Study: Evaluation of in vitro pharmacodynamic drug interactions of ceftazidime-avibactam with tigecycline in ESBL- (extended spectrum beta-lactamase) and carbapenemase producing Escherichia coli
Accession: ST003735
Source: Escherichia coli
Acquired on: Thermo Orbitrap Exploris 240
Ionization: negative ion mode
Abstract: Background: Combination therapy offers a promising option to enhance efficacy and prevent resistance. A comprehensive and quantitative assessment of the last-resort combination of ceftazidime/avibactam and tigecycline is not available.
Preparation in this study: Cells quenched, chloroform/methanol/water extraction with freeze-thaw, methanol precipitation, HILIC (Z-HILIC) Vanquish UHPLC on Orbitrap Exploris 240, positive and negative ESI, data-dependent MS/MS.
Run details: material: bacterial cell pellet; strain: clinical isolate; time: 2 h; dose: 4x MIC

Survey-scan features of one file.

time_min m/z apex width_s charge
0.76 563.504 4.4e5 3 -
0.76 70.817 4.4e5 4 -
0.76 487.310 3.6e5 6 -
0.76 361.188 3.3e5 9 -
0.76 397.333 3.1e5 4 -
0.76 136.892 3.0e5 3 -
0.76 315.254 2.0e5 6 -
0.77 537.489 1.6e6 5 1
0.77 539.505 1.4e6 4 1
0.77 349.206 7.4e5 6 -
0.77 535.473 7.1e5 4 -
0.77 397.227 5.7e5 5 -
0.77 393.269 4.4e5 3 -
0.77 355.322 4.1e5 6 -
0.77 441.253 3.7e5 5 -
0.77 354.310 3.3e5 5 -
0.77 63.808 3.1e5 6 -
0.77 183.011 3.0e5 6 -
0.77 199.134 2.3e5 10 -
0.77 187.098 1.9e5 7 -
0.78 511.473 1.1e6 4 1
0.78 63.809 6.5e5 5 -
0.78 301.238 4.2e5 5 -
0.78 301.166 3.8e5 10 -
0.78 137.025 3.1e5 4 -
0.78 275.223 2.9e5 6 -
0.78 197.118 2.4e5 8 -
0.78 247.171 2.1e5 10 -
0.78 361.224 2.0e5 4 -
0.79 118.904 2.1e6 11 -
0.79 509.458 1.2e6 5 -
0.79 628.469 5.0e5 5 -
0.79 323.169 4.6e5 4 -
0.79 233.082 4.6e5 4 -
0.79 63.305 3.6e5 3 -
0.79 459.279 3.2e5 4 -
0.79 303.181 2.7e5 7 -
0.79 333.207 2.2e5 7 -
0.80 359.208 2.2e5 3 -
0.81 79.944 1.7e6 2 -
0.81 761.533 7.8e5 6 1
0.81 253.272 5.1e5 5 -
0.81 255.247 3.6e5 5 -
0.81 313.239 2.8e5 5 -
0.81 327.254 2.2e5 4 -
0.81 301.202 2.1e5 8 -
0.81 86.061 1.4e5 6 -
0.82 277.184 2.0e6 5 1
0.82 283.228 7.4e5 4 -
0.82 82.834 6.3e5 4 -
0.82 771.518 6.0e5 8 1
0.82 211.170 5.9e5 5 -
0.82 201.014 4.6e5 6 -
0.82 731.486 4.2e5 3 -
0.82 309.153 3.7e5 4 -
0.82 251.202 3.6e5 6 -
0.82 327.191 3.0e5 3 -
0.82 275.202 2.7e5 3 -
0.82 82.946 2.1e5 4 -
0.82 355.286 1.9e5 4 -
0.82 299.223 1.8e5 4 -
0.83 299.259 1.0e6 4 -
0.83 120.901 8.4e5 9 -
0.83 83.058 7.9e5 5 -
0.83 80.055 5.7e5 4 -
0.83 705.470 5.1e5 4 1
0.83 763.512 4.2e5 6 1
0.83 300.263 3.9e5 2 -
0.83 743.486 3.8e5 5 1
0.83 223.134 3.2e5 3 -
0.83 85.949 2.9e5 5 -
0.83 83.170 2.6e5 4 -
0.83 707.486 2.5e5 4 -
0.83 281.212 2.3e5 2 -
0.83 329.234 1.6e5 4 -
0.83 179.873 1.4e5 2 -
0.83 273.135 1.4e5 4 -
0.84 255.197 1.7e6 4 1
0.84 759.517 8.6e5 6 1
0.84 665.440 7.3e5 4 1
0.84 735.482 6.1e5 3 1
0.84 295.228 4.7e5 5 -
0.84 285.243 2.9e5 3 -
0.84 761.497 2.7e5 4 1
0.84 169.087 2.7e5 6 -
0.84 297.171 2.5e5 4 -
0.84 321.192 2.4e5 3 -
0.84 819.412 2.1e5 6 -
0.84 285.135 2.1e5 4 -
0.84 149.061 2.0e5 6 -
0.84 325.239 2.0e5 5 -
0.84 247.192 1.9e5 3 -
0.84 723.508 1.8e5 3 -
0.84 87.009 1.5e5 4 -
0.85 269.212 1.9e6 4 1
0.85 239.129 1.6e6 4 1
0.85 311.187 1.5e6 2 -
0.85 271.228 1.2e6 3 1
0.85 155.072 1.1e6 3 -
0.85 183.139 6.8e5 3 -
